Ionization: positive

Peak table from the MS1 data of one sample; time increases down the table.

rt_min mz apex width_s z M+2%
4.07 1154.285 2.6e1 3 - -
4.07 659.095 2.3e1 3 1 -
4.08 619.066 6.1e1 5 - -
4.08 708.058 3.0e1 5 - -
4.08 310.037 1.9e1 4 - -
4.08 1185.214 4.9e1 5 - -
4.08 570.894 2.6e1 5 - -
4.08 475.276 2.1e1 2 - -
4.09 1715.425 5.3e1 4 - -
4.09 529.122 3.9e1 4 - -
4.10 664.070 7.0e1 3 - -
4.10 603.106 5.1e1 5 - -
4.10 612.168 2.0e1 2 - -
4.11 1632.301 2.6e1 3 - -
4.11 1633.336 2.1e1 3 - -
4.12 1035.228 7.8e1 4 - -
4.12 1067.166 7.7e1 4 1 29
4.12 1577.404 7.4e1 3 - -
4.12 447.091 5.8e1 5 - -
4.12 1515.261 4.2e1 3 - -
4.12 1630.313 3.4e1 5 - -
4.12 359.169 1.7e1 3 - -
4.13 481.090 5.4e1 2 - -
4.13 465.097 3.7e1 3 - -
4.13 503.021 3.6e1 4 - -
4.13 472.093 2.4e1 3 - -
4.14 447.085 7.8e1 4 - -
4.14 502.017 2.2e1 4 - -
4.14 177.056 2.8e1 4 - -
4.15 330.545 2.6e1 4 - -
4.16 588.137 7.9e1 3 - -
4.16 592.107 6.4e1 4 2 -
4.16 603.098 4.7e1 4 - -
4.16 1746.373 4.3e1 4 - -
4.16 1167.250 2.9e1 3 - -
4.16 571.100 1.7e1 3 - -
4.17 1185.214 4.5e1 4 - -
4.17 1131.287 4.2e1 5 - -
4.18 664.063 5.6e1 6 - -
4.18 529.132 3.1e1 3 - -
